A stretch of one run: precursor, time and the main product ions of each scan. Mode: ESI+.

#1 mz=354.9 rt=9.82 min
179.7[565]
194.9[999]
218.9[444]
222.4[737]
230.9[545]
239.1[434]
242.3[525]
248.9[504]
269.9[484]
276.9[807]
294.9[434]
296.1[535]
299.9[504]
303.2[454]
305.9[575]
311.0[626]
313.4[434]
314.9[525]
329.9[504]
338.9[585]
346.9[636]
354.9[464]

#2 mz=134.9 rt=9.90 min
49.0[166]
70.8[30]
89.0[251]
106.3[166]
107.0[196]
107.0[75]
108.4[90]
116.0[356]
116.9[261]
117.0[266]
121.1[156]
125.0[653]
126.0[191]
128.6[130]
133.0[176]
134.9[999]
135.0[482]

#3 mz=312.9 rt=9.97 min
174.9[185]
193.5[199]
211.3[172]
225.9[182]
258.9[314]
259.9[169]
260.9[281]
261.9[185]
276.9[562]
276.9[189]
279.9[185]
282.9[189]
290.9[215]
291.9[199]
294.9[999]
295.3[175]
295.9[205]
296.9[182]
299.9[222]
300.4[169]
306.9[192]
312.9[301]

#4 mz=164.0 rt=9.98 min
82.0[155]
85.2[202]
98.0[202]
107.0[258]
107.5[178]
116.0[206]
116.5[210]
116.9[190]
125.0[626]
125.5[226]
133.8[270]
134.0[999]
135.0[214]
138.0[170]
143.0[416]
146.0[190]
147.5[222]
152.0[222]
156.0[206]
156.5[166]
163.9[218]
164.0[230]

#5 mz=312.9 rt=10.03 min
138.9[255]
175.3[282]
183.2[255]
227.9[277]
233.9[266]
246.8[271]
248.1[299]
255.9[304]
258.9[423]
272.4[255]
276.9[630]
277.8[353]
281.7[255]
281.9[299]
282.4[250]
286.9[331]
291.9[320]
294.9[999]
296.9[277]
299.9[483]
304.4[293]
313.0[451]

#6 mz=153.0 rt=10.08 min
52.0[366]
65.2[349]
79.1[276]
98.0[309]
107.0[430]
107.0[682]
112.0[268]
114.0[252]
116.9[747]
125.0[341]
131.0[317]
131.0[276]
134.0[406]
134.9[999]
136.9[374]
153.0[699]

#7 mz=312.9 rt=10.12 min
190.1[275]
214.9[245]
215.1[320]
225.0[230]
234.9[315]
237.0[240]
248.9[230]
254.9[240]
256.9[255]
258.9[380]
259.9[240]
263.9[230]
269.9[260]
272.9[255]
276.9[535]
276.9[495]
278.9[230]
294.9[894]
295.9[310]
299.9[295]
310.9[255]
312.9[999]

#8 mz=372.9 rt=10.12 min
46.0[245]
123.1[183]
156.0[232]
170.9[210]
171.6[201]
273.4[205]
274.8[214]
278.9[183]
285.4[183]
307.1[223]
320.9[201]
329.9[259]
330.5[210]
336.9[201]
336.9[183]
348.9[205]
354.9[999]
355.9[285]
355.9[192]
356.9[187]
356.9[227]
372.9[508]

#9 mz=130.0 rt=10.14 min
48.6[687]
77.6[812]
88.5[999]
94.7[765]
97.5[109]
98.5[577]
112.0[905]
115.5[187]
115.5[827]
116.9[577]
118.5[656]
119.2[234]
120.9[577]
127.0[734]
127.6[281]
128.0[406]
130.0[796]
130.1[484]

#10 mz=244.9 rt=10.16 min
107.0[466]
134.9[779]
183.0[525]
189.9[508]
191.1[449]
191.6[466]
199.0[517]
199.5[440]
200.9[863]
203.9[466]
209.6[533]
217.5[457]
221.9[999]
222.4[449]
223.4[483]
224.5[483]
225.4[432]
228.9[432]
230.9[762]
234.9[719]
240.4[491]
242.9[432]

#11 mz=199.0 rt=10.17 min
49.4[280]
84.9[303]
107.0[243]
108.2[257]
120.9[252]
128.1[261]
134.9[369]
148.8[243]
153.0[373]
157.0[541]
157.0[257]
157.6[266]
159.0[439]
161.0[247]
162.9[257]
171.0[327]
175.0[999]
176.0[299]
180.9[458]
182.0[233]
199.0[467]
199.0[401]

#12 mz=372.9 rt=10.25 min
48.0[190]
89.3[218]
181.0[186]
270.4[206]
291.4[174]
294.9[218]
302.9[218]
320.9[242]
321.5[198]
330.9[202]
331.9[242]
335.9[151]
336.0[238]
336.4[206]
336.9[297]
338.8[174]
349.0[166]
354.0[155]
354.9[999]
359.4[206]
361.4[254]
372.9[484]

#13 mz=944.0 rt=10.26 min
168.8[235]
477.4[147]
626.7[264]
777.1[171]
808.0[196]
878.8[152]
879.9[206]
883.7[122]
895.9[127]
932.9[108]
943.9[176]
944.0[999]
944.1[147]

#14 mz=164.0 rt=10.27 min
57.2[188]
89.0[229]
89.5[297]
104.1[184]
107.0[210]
116.0[793]
118.0[176]
123.6[225]
125.0[590]
125.5[285]
126.0[192]
126.5[180]
133.9[244]
134.0[999]
134.5[188]
138.5[184]
142.0[188]
143.0[950]
145.9[169]
152.9[207]
153.0[225]
157.0[229]

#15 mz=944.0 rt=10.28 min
755.7[106]
781.5[173]
817.1[124]
829.1[162]
852.6[192]
858.7[49]
897.6[90]
919.8[83]
927.1[72]
941.2[109]
944.0[999]
944.1[124]
944.2[189]

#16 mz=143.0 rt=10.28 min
45.6[261]
70.1[202]
101.0[251]
101.9[172]
103.9[93]
104.0[271]
107.0[438]
108.8[108]
116.0[271]
123.0[212]
125.0[443]
127.5[256]
129.0[261]
134.0[999]
134.0[246]
134.1[280]
134.2[98]
140.5[84]
141.0[354]
141.1[128]
143.0[566]

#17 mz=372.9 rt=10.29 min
78.4[196]
91.7[196]
200.0[218]
219.0[188]
221.0[213]
254.9[179]
274.4[260]
300.9[218]
311.4[230]
314.9[209]
317.9[226]
318.9[192]
326.9[179]
336.9[218]
344.0[201]
344.4[256]
352.4[205]
354.9[999]
355.3[230]
356.9[248]
368.9[188]
372.9[500]

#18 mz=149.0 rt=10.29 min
59.2[317]
89.0[284]
107.0[374]
110.0[325]
116.0[325]
116.9[357]
125.1[97]
125.2[146]
126.0[463]
128.9[300]
130.0[999]
131.0[341]
134.0[503]
135.0[463]
136.0[374]
143.0[861]
145.0[487]
145.6[171]
147.1[349]

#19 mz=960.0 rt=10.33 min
357.3[20]
720.6[188]
723.3[135]
756.6[98]
759.6[131]
786.7[111]
849.6[188]
865.7[197]
867.1[225]
882.7[98]
886.1[135]
887.6[139]
914.0[164]
922.0[135]
948.6[70]
953.7[98]
960.0[999]
960.1[205]
960.1[135]

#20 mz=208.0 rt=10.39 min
123.0[328]
130.9[320]
132.9[290]
145.9[359]
151.1[328]
156.5[336]
157.0[282]
167.0[343]
167.0[427]
169.0[328]
171.0[374]
175.0[595]
175.1[351]
175.4[420]
178.9[275]
182.4[290]
185.0[999]
185.9[320]
186.1[320]
186.9[290]
188.5[519]
194.9[343]

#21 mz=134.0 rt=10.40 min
46.6[208]
54.4[130]
56.6[140]
85.5[133]
89.0[189]
98.0[137]
100.9[172]
104.2[153]
107.0[895]
107.5[225]
108.6[78]
116.0[381]
116.9[137]
121.0[160]
122.6[160]
125.0[999]
125.0[127]
125.9[156]
126.0[150]
131.0[107]
131.1[72]
134.0[931]

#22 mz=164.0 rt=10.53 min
48.2[202]
95.8[198]
107.0[236]
108.0[187]
116.0[385]
118.0[202]
119.2[229]
125.0[621]
126.5[217]
134.0[999]
134.5[183]
134.9[259]
135.0[370]
135.5[214]
143.0[217]
143.0[545]
143.5[263]
144.0[191]
146.0[202]
148.0[179]
155.0[217]
164.0[187]

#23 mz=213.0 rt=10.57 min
79.5[136]
107.0[132]
107.5[121]
116.0[449]
116.5[138]
125.0[665]
125.0[119]
126.0[179]
134.0[999]
134.5[119]
135.0[332]
139.0[121]
143.0[219]
149.6[145]
164.0[440]
173.0[548]
174.0[172]
192.9[132]
193.9[215]
200.1[117]
209.6[123]
213.0[332]

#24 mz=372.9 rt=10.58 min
80.1[266]
88.8[303]
147.1[266]
202.2[248]
316.8[291]
324.4[303]
325.0[351]
336.8[321]
336.9[509]
337.0[279]
337.9[254]
342.2[279]
344.9[272]
346.9[297]
352.5[285]
352.9[394]
354.9[999]
355.9[599]
356.9[502]
364.5[412]
371.4[291]
372.9[630]

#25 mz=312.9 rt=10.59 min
187.4[214]
194.9[183]
235.9[183]
241.9[207]
250.9[186]
250.9[207]
258.9[431]
261.9[220]
262.9[196]
265.4[186]
276.9[734]
278.9[234]
279.9[186]
285.4[183]
294.1[207]
294.9[868]
295.9[186]
296.9[262]
299.9[372]
301.4[196]
302.0[183]
312.9[999]

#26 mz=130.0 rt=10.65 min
66.1[666]
71.5[506]
77.0[599]
97.5[666]
97.5[453]
107.5[559]
109.0[613]
111.5[773]
113.4[360]
114.0[586]
116.9[999]
117.5[586]
118.0[733]
121.1[799]
127.0[693]

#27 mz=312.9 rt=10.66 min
195.4[232]
195.4[232]
211.9[232]
215.9[276]
243.4[219]
251.9[390]
258.9[661]
260.4[245]
261.4[223]
264.4[285]
269.9[219]
272.9[267]
276.9[784]
277.9[223]
283.0[254]
284.9[254]
291.9[219]
294.9[999]
299.3[272]
299.9[267]
300.9[223]
312.9[951]

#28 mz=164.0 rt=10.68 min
72.5[232]
89.0[267]
98.0[267]
107.0[656]
108.0[490]
109.0[257]
113.9[308]
116.0[611]
116.0[222]
123.1[262]
125.0[454]
127.0[262]
131.1[363]
134.0[999]
134.9[242]
136.0[303]
136.9[237]
143.0[293]
143.5[252]
147.0[252]
148.0[247]
153.0[247]

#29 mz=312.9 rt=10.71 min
117.2[304]
123.6[230]
124.1[209]
250.9[235]
258.9[321]
262.9[278]
263.9[248]
268.9[282]
270.9[213]
272.9[243]
273.4[252]
276.9[830]
278.9[365]
288.4[235]
290.9[226]
294.9[999]
296.1[248]
299.9[248]
301.0[239]
304.9[230]
307.2[256]
312.9[430]

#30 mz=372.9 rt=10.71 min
60.0[206]
199.0[227]
240.9[173]
270.9[195]
287.4[198]
296.9[299]
308.9[245]
310.4[195]
311.9[198]
318.9[353]
319.9[238]
322.9[177]
328.3[249]
331.9[195]
336.9[429]
336.9[195]
338.9[191]
346.9[224]
354.9[999]
355.9[476]
356.9[173]
372.9[382]

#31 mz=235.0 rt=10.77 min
125.0[198]
134.5[208]
174.0[195]
176.0[191]
177.9[182]
180.9[178]
191.9[169]
193.0[185]
198.9[555]
210.9[182]
212.9[211]
213.0[182]
213.0[169]
216.9[846]
217.9[240]
220.7[175]
221.5[198]
222.9[221]
232.9[389]
233.0[324]
235.0[999]
235.1[198]

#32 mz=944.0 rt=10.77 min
502.2[58]
504.6[54]
506.7[51]
695.6[61]
712.7[160]
729.7[58]
770.5[139]
816.6[70]
816.6[88]
820.6[115]
826.7[70]
851.3[82]
857.7[79]
863.1[67]
870.7[173]
871.1[136]
871.6[103]
928.2[48]
930.9[82]
935.6[54]
944.0[999]
944.1[133]

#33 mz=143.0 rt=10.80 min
92.0[333]
98.0[404]
98.0[517]
99.0[361]
107.0[383]
112.0[446]
116.0[432]
116.9[198]
117.9[290]
120.5[489]
121.4[383]
124.0[283]
125.0[383]
125.5[404]
134.0[879]
143.0[999]

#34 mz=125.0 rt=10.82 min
98.0[999]
113.0[500]
116.0[416]
122.9[354]

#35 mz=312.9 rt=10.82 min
75.1[147]
232.4[159]
240.1[150]
253.6[156]
258.9[271]
259.9[174]
260.9[144]
262.9[150]
270.4[162]
273.9[168]
275.8[162]
276.9[616]
278.9[147]
284.9[144]
290.9[195]
294.9[999]
296.9[162]
300.4[150]
300.4[153]
301.4[159]
306.4[147]
312.9[699]

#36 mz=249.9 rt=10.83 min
119.4[176]
121.5[156]
127.0[176]
153.0[162]
170.9[183]
173.0[176]
185.6[166]
191.0[156]
194.9[169]
194.9[245]
198.9[194]
200.9[225]
212.9[550]
216.9[778]
221.9[187]
228.0[180]
230.9[204]
235.0[999]
236.0[204]
237.9[200]
238.9[207]
240.9[197]

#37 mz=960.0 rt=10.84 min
751.6[118]
814.3[261]
824.2[84]
824.3[121]
838.1[129]
848.4[55]
853.6[118]
854.6[147]
859.5[33]
867.7[180]
868.9[162]
877.1[154]
902.7[92]
903.7[162]
904.6[95]
908.6[70]
943.5[59]
948.5[66]
958.0[136]
960.0[999]
960.0[154]
960.1[125]

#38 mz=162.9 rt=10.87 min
75.9[221]
90.6[212]
98.0[199]
107.0[389]
108.0[229]
112.0[208]
116.0[432]
124.7[246]
125.0[619]
126.0[208]
129.9[216]
134.0[999]
134.0[242]
134.5[290]
135.0[467]
135.7[208]
143.0[575]
143.5[238]
147.5[264]
153.0[203]
155.0[225]
155.5[238]

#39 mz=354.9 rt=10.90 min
160.7[312]
184.3[488]
194.9[999]
195.1[312]
212.9[727]
213.9[304]
230.9[336]
234.9[360]
240.9[440]
248.9[312]
258.9[647]
280.4[376]
280.9[416]
297.4[368]
302.9[392]
307.1[328]
314.9[320]
319.1[360]
328.2[424]
329.9[344]
332.5[384]
354.9[488]

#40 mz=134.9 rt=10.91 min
60.7[165]
82.0[124]
89.0[144]
92.2[124]
98.0[150]
98.5[200]
107.0[298]
107.0[162]
107.5[130]
108.5[159]
115.0[150]
116.0[619]
116.5[174]
116.9[156]
124.0[153]
125.0[999]
125.5[218]
126.0[307]
127.0[142]
131.0[186]
134.9[383]
135.0[147]

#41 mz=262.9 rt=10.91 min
67.9[216]
164.0[221]
165.0[341]
171.4[229]
180.9[212]
182.9[246]
183.9[229]
191.9[208]
198.9[304]
208.9[204]
216.9[229]
221.9[216]
222.0[254]
232.9[221]
233.9[216]
235.0[779]
241.0[237]
244.9[999]
249.4[225]
254.0[258]
256.9[208]
262.9[337]

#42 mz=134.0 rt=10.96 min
98.0[205]
107.0[292]
112.0[75]
115.6[154]
116.0[699]
116.2[170]
116.3[83]
116.5[130]
116.9[316]
117.5[245]
117.6[111]
121.1[142]
121.9[122]
124.6[75]
124.8[99]
125.0[739]
125.5[217]
126.0[194]
126.4[87]
132.1[154]
132.4[237]
134.0[999]

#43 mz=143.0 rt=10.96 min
51.2[137]
89.0[400]
97.2[43]
98.0[474]
107.0[384]
116.0[658]
116.9[168]
119.0[200]
125.0[419]
126.0[78]
128.0[212]
134.0[999]
134.4[71]
135.5[47]
140.0[212]
140.9[129]
143.0[376]
143.0[59]

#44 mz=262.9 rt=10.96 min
66.7[245]
72.1[264]
134.0[264]
143.5[500]
184.0[282]
188.1[227]
190.0[227]
193.9[240]
198.9[430]
203.4[314]
216.9[467]
224.9[240]
226.9[278]
227.9[296]
235.0[657]
236.9[259]
242.9[305]
244.9[999]
245.9[227]
246.0[231]
246.9[444]
262.9[550]

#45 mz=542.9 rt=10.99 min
157.7[351]
290.9[398]
332.9[406]
356.8[437]
379.5[382]
404.6[460]
420.3[515]
428.8[484]
429.9[460]
430.3[406]
446.9[492]
446.9[421]
447.9[421]
450.3[414]
450.9[445]
464.9[999]
480.5[921]
495.8[460]
498.5[359]
508.8[414]
517.8[375]
528.0[390]

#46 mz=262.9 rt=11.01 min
91.6[216]
146.0[240]
173.0[244]
174.0[220]
179.4[272]
194.0[216]
198.3[224]
199.9[224]
203.9[264]
208.0[240]
208.4[220]
216.9[667]
221.9[232]
226.9[348]
234.0[216]
234.9[596]
239.9[216]
243.9[248]
244.2[232]
244.9[999]
258.3[220]
262.9[623]

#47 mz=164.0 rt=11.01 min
60.1[175]
97.0[200]
107.0[421]
108.0[193]
111.0[203]
116.0[347]
116.5[186]
125.0[480]
127.9[189]
128.3[203]
128.4[154]
134.0[999]
134.5[214]
135.0[175]
137.9[179]
143.0[617]
143.5[172]
154.0[172]
154.0[210]
155.0[182]
156.0[172]
164.0[266]

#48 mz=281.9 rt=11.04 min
52.0[551]
164.9[562]
184.9[494]
214.9[574]
215.9[539]
216.8[517]
220.9[551]
230.4[551]
231.4[597]
233.0[999]
234.9[505]
235.0[505]
245.9[505]
248.9[620]
251.9[597]
252.9[586]
254.0[792]
260.9[792]
261.4[919]
264.9[574]
269.9[597]
270.4[528]

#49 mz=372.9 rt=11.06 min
80.9[211]
157.0[238]
181.0[206]
194.9[247]
277.0[202]
293.9[211]
294.8[206]
300.9[220]
306.9[197]
315.8[206]
321.9[215]
336.9[641]
338.9[188]
341.9[284]
345.9[192]
351.9[284]
354.5[192]
354.9[999]
356.9[348]
359.1[220]
368.9[225]
372.9[252]

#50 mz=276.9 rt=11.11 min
86.7[344]
134.9[999]
141.1[338]
153.0[371]
155.0[297]
162.5[297]
162.9[857]
165.0[331]
180.9[992]
198.1[290]
199.0[979]
212.9[297]
214.9[358]
230.9[351]
232.0[324]
235.0[790]
237.9[358]
238.9[324]
242.9[371]
244.9[324]
250.4[344]
253.0[614]

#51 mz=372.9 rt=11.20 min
86.3[195]
178.9[195]
204.0[204]
232.9[204]
234.1[200]
237.4[295]
240.9[236]
300.0[200]
308.4[268]
309.9[186]
309.9[223]
314.9[232]
318.9[350]
320.9[245]
326.3[236]
336.9[677]
339.0[286]
353.9[245]
354.9[999]
354.9[250]
355.9[195]
372.9[477]

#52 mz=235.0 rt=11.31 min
134.0[151]
148.1[186]
152.9[149]
158.0[140]
164.5[149]
165.0[151]
173.5[149]
173.9[140]
186.0[159]
194.5[151]
194.9[208]
198.9[305]
202.9[149]
209.0[143]
213.9[151]
216.9[437]
220.4[178]
222.0[151]
222.9[416]
230.5[181]
231.9[157]
235.0[999]

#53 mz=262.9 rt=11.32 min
121.6[214]
134.5[214]
173.0[292]
182.4[218]
182.9[209]
192.1[240]
197.9[236]
198.9[353]
199.9[314]
209.9[231]
217.9[205]
223.9[214]
228.0[236]
228.9[205]
235.0[236]
237.0[205]
244.4[319]
244.9[999]
245.9[214]
247.4[319]
262.9[366]
263.2[236]

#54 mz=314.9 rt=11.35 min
199.5[163]
210.9[140]
212.9[140]
223.1[146]
225.6[163]
235.1[163]
248.9[135]
255.0[135]
257.2[149]
258.9[202]
264.0[194]
264.4[154]
265.4[177]
269.9[138]
276.9[999]
277.0[140]
281.4[180]
286.9[185]
294.9[626]
296.9[191]
312.9[286]
314.9[146]

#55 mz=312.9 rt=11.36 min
91.2[166]
149.1[166]
222.6[188]
241.9[210]
253.9[166]
254.9[177]
254.9[177]
258.9[634]
261.9[239]
269.9[199]
272.9[228]
276.9[188]
277.9[170]
287.0[166]
287.1[224]
290.9[387]
294.9[999]
295.9[188]
299.9[257]
307.9[195]
308.9[163]
312.9[416]

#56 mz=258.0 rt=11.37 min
101.0[505]
125.0[537]
134.0[999]
163.9[548]
173.0[688]
179.0[666]
191.0[569]
206.1[537]
217.0[580]
217.4[623]
217.9[623]
219.9[677]
223.5[516]
224.9[580]
229.9[516]
230.9[602]
234.9[655]
235.0[516]
236.0[559]
238.0[548]
251.9[526]
254.4[763]

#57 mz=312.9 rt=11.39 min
230.2[151]
232.9[168]
233.9[174]
240.9[180]
244.9[157]
253.9[189]
269.9[168]
271.9[160]
273.9[148]
276.9[458]
278.9[239]
283.9[142]
288.9[186]
290.9[142]
294.9[999]
295.9[230]
296.9[157]
297.0[142]
299.9[189]
300.9[145]
301.9[151]
312.9[532]

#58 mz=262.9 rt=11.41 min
65.6[261]
103.0[322]
138.2[311]
142.9[289]
147.1[316]
157.0[289]
173.5[344]
193.0[311]
198.9[588]
216.9[461]
221.2[266]
222.9[311]
225.9[266]
229.9[278]
232.9[255]
234.4[272]
234.9[666]
239.9[266]
241.4[283]
244.9[999]
251.0[255]
253.0[261]

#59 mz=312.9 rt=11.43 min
53.7[211]
72.6[164]
194.4[218]
219.4[168]
254.4[191]
254.5[261]
255.9[188]
258.9[319]
259.9[201]
260.9[164]
262.4[188]
270.9[174]
276.9[543]
278.9[188]
290.9[188]
291.4[171]
294.9[999]
296.9[218]
299.9[362]
300.9[194]
311.2[168]
312.9[352]

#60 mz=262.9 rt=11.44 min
134.0[232]
175.9[241]
184.0[500]
194.0[250]
198.9[213]
199.7[263]
201.0[218]
216.9[272]
220.9[213]
221.0[245]
226.9[540]
227.9[241]
231.9[236]
235.0[999]
238.9[213]
239.9[263]
240.2[227]
242.9[263]
244.9[645]
257.7[291]
262.9[372]
263.0[227]

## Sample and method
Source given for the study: mouse
Instrument: maXis
Study: Autism MIA mouse model 20140808
MassIVE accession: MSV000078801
